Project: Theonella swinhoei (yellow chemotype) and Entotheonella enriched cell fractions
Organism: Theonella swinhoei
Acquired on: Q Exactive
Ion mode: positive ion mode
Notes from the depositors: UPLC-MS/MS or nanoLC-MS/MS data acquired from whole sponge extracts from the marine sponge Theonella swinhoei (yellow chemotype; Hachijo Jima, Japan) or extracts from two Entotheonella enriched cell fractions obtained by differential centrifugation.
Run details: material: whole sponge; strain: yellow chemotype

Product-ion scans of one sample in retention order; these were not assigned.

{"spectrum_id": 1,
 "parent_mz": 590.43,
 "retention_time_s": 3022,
 "peaks": [[167.0341,6],[173.0720,6],[174.0724,9],[175.1329,100],[176.1367,11],[183.0416,5],[202.0930,6],[227.2002,13],[231.1135,6],[233.1747,40],[238.2528,15],[250.2528,20],[251.0470,5],[251.1849,6],[255.2317,27],[256.2346,7],[264.0648,7],[264.2684,7],[265.1796,11],[291.2155,5],[301.1408,6],[304.0980,5],[309.2274,8],[362.1379,12],[367.1354,13],[367.2689,8],[413.2661,21],[414.2685,8],[479.2750,22],[480.2742,8],[516.5133,6],[533.1474,6],[544.5078,11],[572.5383,14],[573.5383,17],[574.5418,6]]}

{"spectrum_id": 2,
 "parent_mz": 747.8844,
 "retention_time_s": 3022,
 "peaks": [[157.1224,35],[159.1381,9],[167.0342,10],[167.0556,6],[175.1330,100],[176.1364,10],[184.0734,60],[199.1693,15],[225.0424,10],[227.2006,19],[233.1747,50],[255.2317,7],[285.0092,20],[286.0099,11],[287.0071,16],[291.2156,10],[299.0613,19],[300.0624,9],[301.0601,12],[307.2630,14],[309.2787,15],[310.2807,6],[313.2733,7],[340.3567,18],[355.0697,15],[356.0696,12],[357.0678,17],[358.0692,6],[359.0277,22],[360.0287,16],[361.0262,26],[362.0261,8],[413.2658,12],[561.4869,12],[621.4196,6],[737.5028,7]]}

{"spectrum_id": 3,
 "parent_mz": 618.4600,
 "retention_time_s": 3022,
 "peaks": [[133.0861,9],[137.1067,2],[149.0235,14],[157.1223,49],[158.1256,2],[159.1381,10],[165.0909,2],[173.1174,7],[174.0719,2],[175.1330,100],[176.1359,9],[193.1436,4],[215.1636,5],[227.2005,14],[228.2322,4],[231.1584,4],[233.1745,37],[234.1777,3],[251.1854,7],[264.0647,5],[264.2677,4],[291.2154,9],[309.2259,7],[367.2676,6],[368.2710,2],[425.3102,2],[447.2908,4],[505.3347,4],[522.5242,11],[554.5316,2],[563.3737,4],[572.5396,5],[573.5453,4]]}

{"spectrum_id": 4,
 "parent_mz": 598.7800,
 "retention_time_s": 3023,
 "peaks": [[133.0861,8],[137.1070,3],[149.0233,43],[150.0269,4],[155.0103,4],[157.1223,46],[158.1256,5],[159.1382,9],[167.0340,5],[167.0554,3],[173.1176,6],[175.1329,100],[176.1361,11],[191.1641,4],[193.1433,4],[215.1638,4],[227.2003,7],[233.1746,42],[234.1784,6],[251.1853,6],[255.2318,16],[256.2347,3],[271.2631,3],[291.2161,9],[299.0616,5],[309.2268,6],[362.1403,4],[367.2696,7],[389.2509,4],[413.2641,5],[425.3096,3],[447.2915,6],[471.3016,3],[505.3343,7],[527.3636,7],[563.3762,8]]}

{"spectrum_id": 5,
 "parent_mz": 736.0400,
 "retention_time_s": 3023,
 "peaks": [[157.1223,24],[159.1377,5],[167.0338,16],[171.1378,42],[173.1326,5],[174.9922,24],[175.1329,59],[176.1362,6],[176.9893,8],[184.0732,30],[199.1692,38],[200.1733,5],[227.2004,100],[228.2039,14],[233.1745,26],[250.9999,9],[252.9974,7],[255.2316,93],[256.2350,14],[259.2420,4],[278.2832,6],[283.2628,44],[284.2663,9],[291.2158,6],[297.2563,4],[299.2589,4],[301.1414,4],[307.2633,9],[311.2939,61],[312.2974,11],[313.2727,11],[325.2734,6],[327.2876,8],[413.2665,16],[549.4876,49],[551.5033,13]]}

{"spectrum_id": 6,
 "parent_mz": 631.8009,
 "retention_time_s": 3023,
 "peaks": [[133.0860,9],[149.0233,41],[150.0266,3],[157.1224,35],[159.1379,7],[167.0342,5],[173.1171,2],[175.1329,78],[176.1362,8],[177.0549,2],[184.0737,3],[224.1754,6],[227.2005,100],[228.2039,23],[233.1748,32],[251.1850,2],[255.2317,100],[256.2357,18],[264.2683,57],[265.2721,12],[278.2839,59],[279.2880,14],[291.2164,6],[309.2274,3],[367.2679,5],[413.2622,5],[447.2921,3],[501.2467,2]]}

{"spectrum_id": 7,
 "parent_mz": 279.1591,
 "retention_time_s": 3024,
 "peaks": [[57.0707,15],[71.0863,2],[72.9378,3],[81.0008,2],[89.9404,2],[90.9482,5],[109.0319,3],[116.9636,2],[118.9429,36],[136.9532,25],[149.0233,100],[150.0266,9],[160.9895,32],[177.0048,3],[179.0001,64],[180.0024,4],[197.0109,2]]}

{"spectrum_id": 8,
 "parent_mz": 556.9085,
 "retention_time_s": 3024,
 "peaks": [[157.1223,34],[159.1378,5],[163.1478,8],[167.0339,73],[168.0374,5],[171.1378,18],[173.0712,5],[175.1328,100],[176.1360,11],[177.1634,5],[191.1783,5],[205.1954,4],[227.2005,17],[233.1747,45],[251.1844,4],[255.2317,5],[264.0644,5],[270.9542,10],[283.2640,4],[291.2159,10],[304.0994,5],[309.2789,21],[355.0715,4],[356.0679,5],[362.1418,9],[383.8852,6],[413.2651,11],[420.1848,4],[429.2565,21],[430.2582,4],[447.4576,4],[485.3161,12],[521.4921,28],[522.4954,16],[539.5027,32],[540.5058,13]]}

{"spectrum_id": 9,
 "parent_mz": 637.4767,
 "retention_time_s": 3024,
 "peaks": [[133.0860,10],[149.0233,35],[157.1223,44],[159.1379,10],[167.0337,6],[171.1017,8],[173.1172,5],[173.1326,10],[175.1329,100],[176.1363,12],[199.1691,5],[223.0633,9],[227.2004,7],[231.1586,5],[233.1746,46],[234.1786,6],[251.1850,6],[264.2679,5],[270.2792,8],[282.2788,9],[291.2167,10],[307.2629,6],[309.2270,5],[340.3579,11],[349.2590,5],[355.0690,5],[362.1398,5],[367.2687,5],[389.2506,8],[413.2652,6],[447.2931,11],[505.3352,13],[527.2571,5],[563.3764,11],[621.4202,13],[635.5364,5]]}

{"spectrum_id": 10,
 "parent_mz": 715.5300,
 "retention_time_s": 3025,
 "peaks": [[149.0234,61],[150.0270,5],[157.1223,38],[158.1257,2],[159.1378,10],[167.0342,7],[173.1175,6],[175.1330,100],[176.1362,12],[177.0548,5],[184.0734,64],[193.1435,2],[215.1624,4],[227.2004,70],[228.2035,7],[233.1747,45],[234.1779,6],[251.1837,7],[278.2846,2],[283.2628,4],[291.2158,11],[294.2784,4],[299.0608,4],[307.2615,9],[309.2271,8],[367.2686,6],[389.2500,5],[425.3094,5],[447.2907,9],[505.3372,9],[520.3015,2],[563.3784,9],[621.4183,10],[622.4205,2],[679.4618,9],[715.5339,2]]}

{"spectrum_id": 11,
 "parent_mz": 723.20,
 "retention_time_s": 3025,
 "peaks": [[150.0268,3],[151.1482,3],[157.1222,22],[159.1378,5],[171.1379,7],[175.1329,48],[176.1364,5],[184.0733,100],[185.0769,9],[199.1693,10],[227.2004,21],[228.2033,4],[233.1746,20],[234.1777,3],[247.2052,3],[251.1845,3],[255.2320,10],[256.2341,3],[278.2837,6],[291.2154,3],[299.2576,7],[301.1411,5],[307.2634,5],[313.2735,22],[314.2762,3],[327.2889,3],[413.2650,18],[414.2685,4],[535.4705,8],[536.4758,3],[537.4879,7],[538.4892,4],[549.4870,21],[550.4891,11],[551.5024,18],[552.5051,8]]}

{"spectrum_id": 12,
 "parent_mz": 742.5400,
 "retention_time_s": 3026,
 "peaks": [[157.1224,27],[159.1376,8],[167.0337,6],[167.0554,22],[175.1328,69],[176.1363,6],[184.0732,71],[195.0027,16],[223.0632,9],[225.0425,27],[227.2007,15],[233.1747,31],[239.0947,18],[268.9776,9],[281.0500,7],[283.0284,6],[285.0091,71],[286.0090,8],[299.0612,96],[300.0613,20],[301.0579,14],[307.2611,8],[313.2724,14],[341.0160,8],[342.9966,6],[344.9749,17],[355.0695,69],[356.0704,8],[359.0279,100],[360.0274,15],[361.0263,7],[413.2658,19],[429.0868,5],[551.5012,27],[552.5076,13],[553.5095,6]]}

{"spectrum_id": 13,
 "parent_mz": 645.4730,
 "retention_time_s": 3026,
 "peaks": [[135.1170,4],[149.0233,15],[157.1223,18],[159.1380,4],[175.1328,41],[176.1362,5],[184.0729,3],[227.2002,36],[233.1745,18],[251.1844,3],[255.2314,31],[264.2683,31],[278.2838,100],[279.2873,19],[290.2840,9],[291.2871,5],[292.2986,2],[304.0971,4],[307.2612,4],[376.2512,5],[413.2656,4],[505.3341,4],[621.4180,4]]}

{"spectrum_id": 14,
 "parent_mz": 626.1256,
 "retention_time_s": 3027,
 "peaks": [[133.0861,8],[149.0233,76],[157.1222,34],[159.1378,9],[167.0340,11],[175.1328,80],[176.1359,10],[195.0834,20],[223.0632,9],[225.0422,9],[227.2003,100],[233.1744,32],[234.1776,6],[264.2677,10],[278.2836,29],[283.2618,7],[285.0093,20],[299.0612,16],[355.0693,21],[356.0686,9],[358.1949,24],[359.0266,10],[359.1979,10],[374.1533,7],[375.1934,6],[386.2277,7],[430.2164,34],[431.2145,7],[431.2674,15],[449.3036,6],[461.3060,22],[462.3075,7],[487.3199,7],[499.2390,45],[527.3867,8],[571.3773,10]]}

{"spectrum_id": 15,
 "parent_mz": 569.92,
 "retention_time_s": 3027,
 "peaks": [[157.1222,39],[158.1257,3],[159.1378,9],[163.1328,10],[167.0338,9],[173.1175,3],[175.1329,100],[176.1361,10],[177.1122,4],[182.1902,10],[215.1634,3],[227.2003,83],[228.2037,16],[233.1746,38],[234.1769,3],[264.0636,3],[264.2684,11],[278.2837,8],[283.2611,3],[291.2161,11],[304.0978,3],[307.2630,3],[309.2273,8],[340.3582,3],[362.1379,8],[367.2676,4],[413.2656,9],[422.8042,12],[425.3122,3],[427.8251,3],[447.2921,4],[457.2875,4],[483.8205,3],[505.3335,3],[510.2479,3],[513.3489,8]]}

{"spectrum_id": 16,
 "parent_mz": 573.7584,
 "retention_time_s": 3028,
 "peaks": [[133.0860,11],[149.0232,24],[157.1224,46],[158.1256,5],[159.1380,8],[173.0722,5],[173.1173,5],[174.0719,5],[175.1329,100],[176.1363,11],[182.1904,21],[185.0780,5],[185.1149,4],[227.1999,9],[228.2038,4],[231.1144,4],[232.1129,4],[233.1746,35],[234.1781,5],[264.0656,6],[265.1795,5],[291.2141,7],[301.1411,6],[304.0985,4],[309.2266,5],[362.1389,7],[367.2682,4],[389.2489,5],[413.2658,19],[447.2911,4],[501.3130,4],[505.3350,5],[521.4915,9],[539.5038,11],[540.5074,4],[563.3740,5]]}

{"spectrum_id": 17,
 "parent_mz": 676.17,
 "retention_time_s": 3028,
 "peaks": [[149.0232,6],[157.1223,9],[173.1326,32],[174.1355,6],[175.1329,20],[176.1365,2],[185.1329,3],[199.1692,4],[227.2005,92],[228.2039,15],[233.1748,9],[255.2112,4],[255.2318,100],[256.2353,19],[264.2685,14],[276.2671,5],[278.2840,38],[279.2875,6],[283.2635,6],[290.2839,72],[291.2874,12],[292.2992,2],[357.2423,9],[358.2454,3],[388.2517,2],[486.4180,4],[544.5106,5],[560.4542,3]]}

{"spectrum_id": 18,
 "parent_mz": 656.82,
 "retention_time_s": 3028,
 "peaks": [[149.0233,16],[157.1223,35],[158.1260,3],[159.1168,3],[159.1379,8],[173.1324,100],[174.1360,11],[175.1328,90],[176.1363,8],[185.1325,11],[193.1437,3],[215.1632,2],[223.0633,6],[227.1792,2],[227.2000,34],[228.2036,3],[233.1745,41],[234.1781,6],[251.1851,6],[255.2104,7],[278.2831,8],[290.2835,7],[291.2159,9],[309.2270,6],[349.2578,2],[355.0682,2],[357.2423,31],[358.2437,6],[367.2680,6],[425.3102,4],[447.2938,3],[505.3316,6],[563.3790,2],[621.4109,3],[639.4432,2],[654.5002,23]]}

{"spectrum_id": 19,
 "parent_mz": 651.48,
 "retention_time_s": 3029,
 "peaks": [[135.0807,8],[149.0235,12],[157.1223,25],[171.1379,7],[175.1329,56],[176.1355,6],[227.2003,100],[228.2037,62],[229.2058,8],[233.1747,21],[234.1796,3],[251.1852,2],[252.2681,6],[255.2316,93],[256.2349,73],[257.2377,8],[264.2683,46],[265.2719,26],[266.2796,4],[278.2842,39],[279.2870,32],[280.2966,7],[282.2802,2],[284.2943,2],[291.2171,6],[298.3095,4],[309.2251,2],[340.3540,2],[354.3732,3],[355.0700,2],[364.2504,2],[378.2683,3],[383.8840,3],[447.2899,2],[509.4522,7],[552.5326,3]]}

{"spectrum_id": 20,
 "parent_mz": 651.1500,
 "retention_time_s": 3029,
 "peaks": [[135.0804,3],[149.0233,8],[157.1224,14],[175.1328,35],[227.2003,96],[228.2038,32],[233.1748,13],[234.1787,3],[255.2315,100],[256.2347,38],[257.2372,5],[264.2680,45],[265.2713,17],[266.2791,4],[278.2838,45],[279.2870,19],[280.2939,4],[509.4544,4]]}

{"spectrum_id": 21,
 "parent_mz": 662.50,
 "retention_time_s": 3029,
 "peaks": [[157.1223,3],[175.1329,8],[227.2004,3],[233.1745,4],[264.2683,14],[265.2719,3],[266.2839,4],[276.2684,3],[278.2840,100],[279.2873,22],[290.2839,39],[291.2872,11],[292.2987,5],[296.2946,3],[376.2513,3],[439.2031,2],[495.2655,5],[523.4711,2]]}

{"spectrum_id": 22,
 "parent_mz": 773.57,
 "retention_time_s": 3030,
 "peaks": [[167.0340,33],[169.9897,4],[173.1179,7],[175.1329,100],[176.1360,9],[184.0733,26],[215.1641,4],[225.0432,8],[227.2005,39],[228.2043,8],[229.0388,4],[233.1746,43],[234.1774,4],[251.1841,4],[291.2164,11],[299.0606,12],[301.1395,11],[307.2633,20],[308.2663,4],[309.2277,5],[340.2842,4],[342.3004,14],[349.2574,4],[351.1947,4],[354.2990,14],[355.0691,5],[359.0276,5],[365.2087,10],[367.2187,4],[367.2676,5],[383.2072,12],[413.2660,38],[414.2686,13],[585.4279,4],[587.4409,4],[737.5024,4]]}

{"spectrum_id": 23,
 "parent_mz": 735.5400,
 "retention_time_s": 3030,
 "peaks": [[157.1223,27],[159.1384,6],[167.0338,17],[171.1379,29],[173.1327,8],[174.9920,23],[175.1329,69],[176.1361,8],[176.9887,6],[184.0733,37],[199.1690,15],[227.2004,100],[228.2036,11],[233.1745,27],[250.9998,12],[251.1848,5],[252.9966,6],[255.2316,85],[256.2343,11],[259.2413,5],[278.2838,8],[283.2627,20],[291.2159,7],[297.2570,5],[307.2622,8],[311.2939,44],[312.2970,9],[313.2743,16],[325.2731,5],[327.2887,13],[367.2683,5],[413.2667,14],[505.3331,5],[551.5018,11],[563.5004,6],[679.4602,5]]}

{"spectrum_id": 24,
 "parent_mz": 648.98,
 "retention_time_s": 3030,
 "peaks": [[149.0233,2],[157.1223,4],[175.1329,8],[227.2004,95],[228.2037,17],[233.1740,4],[255.2316,100],[256.2349,19],[264.2682,30],[265.2719,5],[278.2839,36],[279.2873,8],[509.4555,2]]}

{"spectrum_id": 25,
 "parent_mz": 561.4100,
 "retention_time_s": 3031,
 "peaks": [[117.0913,60],[118.0946,4],[133.0862,5],[149.0234,22],[150.0267,6],[151.0966,2],[157.1223,21],[159.1377,3],[167.0338,3],[171.0992,25],[172.0948,3],[173.0788,18],[174.0720,2],[175.1329,37],[176.1365,4],[177.0885,2],[227.2005,13],[233.1743,13],[234.1773,3],[251.1839,2],[255.2316,100],[256.2352,12],[264.0652,3],[299.0613,3],[301.1406,13],[304.0981,2],[309.2265,2],[340.3578,3],[362.1406,3],[389.2502,3],[413.2661,42],[431.2707,8],[432.2724,3],[447.2918,3],[487.3298,4],[505.3324,3]]}

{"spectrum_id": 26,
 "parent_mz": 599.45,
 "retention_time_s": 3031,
 "peaks": [[133.0860,8],[149.0233,39],[150.0266,4],[155.0103,5],[157.1223,47],[158.1258,6],[159.1381,9],[167.0338,6],[173.1171,6],[174.0721,3],[175.1328,100],[176.1364,9],[193.1431,3],[215.1643,3],[227.2000,8],[233.1745,41],[234.1779,5],[251.1846,7],[255.2313,16],[256.2352,3],[264.0648,4],[271.2631,5],[291.2155,8],[301.1413,3],[309.2264,7],[349.2586,3],[362.1412,5],[367.2701,6],[389.2513,7],[413.2651,8],[425.3104,4],[447.2927,11],[471.3022,16],[505.3336,10],[527.3646,13],[563.3766,10]]}

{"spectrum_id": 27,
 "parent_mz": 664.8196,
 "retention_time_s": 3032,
 "peaks": [[149.0234,4],[157.1223,6],[175.1329,16],[227.2004,5],[233.1743,6],[264.2684,49],[265.2715,10],[266.2838,5],[278.2840,100],[279.2873,32],[280.2915,3],[292.2996,3],[296.2947,3],[359.0280,7],[376.2513,4],[416.1472,4],[439.2016,2],[457.2633,3],[495.2662,4],[532.5090,2],[552.5355,3]]}

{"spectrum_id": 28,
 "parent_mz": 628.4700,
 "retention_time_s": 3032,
 "peaks": [[133.0862,5],[149.0233,54],[157.1222,23],[159.1380,4],[167.0339,6],[175.1329,47],[176.1360,6],[177.0549,4],[223.0635,4],[227.2004,76],[228.2041,12],[233.1747,19],[264.2682,47],[265.2715,4],[278.2840,100],[279.2870,14],[285.0095,10],[296.2947,5],[299.0607,5],[355.0696,11],[356.0695,2],[359.0284,4],[376.2506,7],[431.2598,14],[432.2611,4],[443.1759,6],[461.3038,20],[462.3083,7],[487.3199,6],[499.2390,28],[500.2426,10],[527.3874,7],[528.3903,4],[543.3851,5],[555.3015,6],[571.3802,7]]}

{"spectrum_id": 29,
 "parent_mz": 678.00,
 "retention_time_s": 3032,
 "peaks": [[149.0234,3],[157.1224,5],[173.1323,4],[174.1356,2],[175.1328,12],[227.2003,22],[228.2038,5],[233.1745,5],[255.2316,24],[256.2350,8],[264.2683,12],[265.2711,2],[276.2680,4],[278.2838,100],[279.2876,11],[290.2838,60],[291.2872,14],[292.2989,6],[340.3558,2],[376.2526,3],[388.2519,2],[486.4159,2],[495.2652,3],[544.5087,2],[546.5242,4],[675.4232,8],[676.4265,9]]}

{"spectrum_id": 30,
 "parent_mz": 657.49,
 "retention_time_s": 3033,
 "peaks": [[149.0234,6],[157.1224,22],[159.1167,5],[159.1380,5],[173.1324,100],[174.1360,15],[175.1328,55],[176.1364,6],[185.1327,11],[227.2004,20],[228.2035,3],[233.1742,22],[251.1855,3],[255.2100,7],[278.2840,6],[290.2839,7],[291.2164,5],[309.2274,4],[357.2413,26],[358.2453,8],[425.3111,3]]}

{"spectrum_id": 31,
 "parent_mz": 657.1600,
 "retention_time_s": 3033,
 "peaks": [[149.0233,6],[157.1224,18],[159.1168,4],[159.1378,4],[173.1324,100],[174.1359,13],[175.1328,46],[176.1363,4],[185.1323,10],[227.2003,21],[228.2040,4],[233.1747,21],[234.1781,4],[251.1849,3],[255.2098,5],[278.2832,6],[290.2825,7],[291.2161,4],[357.2421,26],[358.2457,5],[654.5018,7],[655.5012,5]]}

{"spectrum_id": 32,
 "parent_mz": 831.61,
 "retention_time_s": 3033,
 "peaks": [[173.1171,3],[173.1327,3],[175.1329,54],[176.1362,6],[184.0734,7],[225.0425,7],[227.2004,100],[228.2040,12],[233.1746,26],[234.1780,3],[239.0942,4],[251.1842,3],[278.2837,5],[285.0089,6],[291.2159,6],[299.0612,10],[307.2628,47],[308.2670,7],[309.2258,3],[309.2769,4],[351.1930,3],[355.0687,8],[359.0284,5],[365.2094,3],[367.1357,4],[367.2679,5],[368.1431,7],[369.1483,3],[413.2676,7],[441.2960,5],[563.3752,3],[585.4247,3],[587.4370,4],[602.5139,4],[679.4571,3],[795.5425,3]]}

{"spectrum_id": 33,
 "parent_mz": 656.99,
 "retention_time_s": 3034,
 "peaks": [[137.1069,3],[149.0233,8],[157.1223,24],[159.1170,3],[159.1375,5],[173.1324,100],[174.1358,14],[175.1329,67],[176.1359,7],[185.1322,11],[223.0629,3],[227.2001,24],[228.2034,3],[233.1745,29],[234.1778,4],[251.1843,4],[255.2096,5],[265.1944,3],[278.2843,8],[290.2843,6],[291.2166,6],[309.2264,4],[349.2572,3],[357.2425,26],[358.2443,7],[367.2674,4],[389.2503,4],[447.2917,7],[505.3348,6],[563.3748,6],[621.4149,6],[639.4418,4],[654.4998,29]]}

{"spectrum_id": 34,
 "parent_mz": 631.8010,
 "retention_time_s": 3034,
 "peaks": [[133.0859,3],[149.0233,16],[157.1224,10],[159.1382,2],[167.0338,3],[175.1329,25],[176.1361,2],[227.2004,92],[228.2039,19],[229.2065,2],[233.1745,10],[255.2316,100],[256.2350,21],[264.2683,14],[265.2724,3],[278.2840,11],[279.2872,4]]}

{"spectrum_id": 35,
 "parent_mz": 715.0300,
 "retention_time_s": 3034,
 "peaks": [[149.0234,60],[150.0267,6],[157.1224,37],[159.1378,8],[167.0338,6],[173.1174,5],[175.1329,100],[176.1362,10],[177.0546,5],[184.0733,50],[193.1431,2],[215.1638,3],[225.0430,2],[227.2004,54],[228.2031,2],[233.1747,48],[234.1785,8],[251.1851,7],[262.2526,15],[283.2621,4],[291.2167,10],[299.0611,2],[307.2629,8],[309.2265,9],[349.2581,4],[367.2683,8],[413.2654,2],[414.2681,2],[425.3083,5],[505.3336,4],[520.3004,2],[523.4709,2],[563.3760,5],[621.4152,5],[679.4543,5]]}

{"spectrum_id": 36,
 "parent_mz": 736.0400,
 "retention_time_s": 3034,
 "peaks": [[157.1223,32],[159.1379,9],[167.0340,17],[171.1379,32],[173.1327,7],[174.9921,29],[175.1329,85],[176.1364,9],[176.9887,11],[184.0734,38],[199.1693,15],[227.2004,100],[228.2040,13],[233.1745,37],[251.0004,14],[252.9973,11],[255.2316,88],[256.2354,15],[278.2839,7],[283.2631,16],[291.2160,8],[307.2635,12],[309.2267,6],[311.2938,47],[312.2971,10],[313.2731,20],[325.2726,7],[327.2891,14],[389.2521,7],[413.2650,17],[447.2929,7],[505.3351,8],[549.4873,69],[551.5038,14],[621.4150,8],[679.4582,9]]}

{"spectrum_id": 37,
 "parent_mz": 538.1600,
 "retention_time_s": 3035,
 "peaks": [[149.0449,20],[150.0448,2],[167.0554,22],[168.0555,3],[169.0518,2],[221.0839,2],[223.0634,6],[225.0424,4],[227.2004,7],[239.0946,8],[240.0956,2],[281.0504,9],[282.0503,3],[283.0302,2],[299.0614,100],[300.0618,35],[301.0592,24],[302.0596,5],[344.9759,19],[345.9765,9],[346.9741,6],[359.0276,10],[360.0285,5],[361.0259,3],[415.0364,9],[416.0359,4],[417.0342,4]]}

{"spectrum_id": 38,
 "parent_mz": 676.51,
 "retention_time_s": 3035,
 "peaks": [[149.0233,6],[157.1224,9],[173.1324,38],[174.1357,7],[175.1328,24],[176.1364,3],[185.1319,4],[199.1690,4],[227.2005,29],[228.2040,4],[233.1748,10],[255.2102,2],[255.2320,29],[256.2351,6],[264.2683,17],[265.2711,3],[276.2683,4],[278.2839,35],[279.2880,7],[283.2631,6],[290.2839,100],[291.2872,18],[357.2423,11],[358.2448,4],[388.2515,3],[486.4190,5],[544.5099,4],[545.5094,2],[560.4529,2],[621.4186,2]]}

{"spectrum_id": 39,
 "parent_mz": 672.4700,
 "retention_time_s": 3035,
 "peaks": [[149.0233,39],[157.1223,15],[167.0339,6],[173.1324,100],[175.1332,43],[185.1326,6],[199.1120,6],[209.9783,3],[227.2008,61],[228.2045,6],[233.1750,16],[239.2364,4],[255.2102,15],[265.1282,4],[278.2842,30],[290.2845,31],[291.2864,6],[357.2427,30],[385.2935,6],[572.8367,4],[590.5141,20],[591.5151,9],[592.5215,8],[639.4490,7]]}

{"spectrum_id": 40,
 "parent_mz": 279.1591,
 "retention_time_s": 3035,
 "peaks": [[57.0707,15],[71.0863,3],[72.9378,2],[81.0008,3],[90.9483,4],[105.0703,5],[109.0319,3],[118.9429,34],[133.0649,7],[135.0805,6],[136.9532,22],[149.0233,100],[150.0267,9],[151.0754,3],[160.9895,30],[177.0049,3],[179.0001,60],[180.0026,4]]}
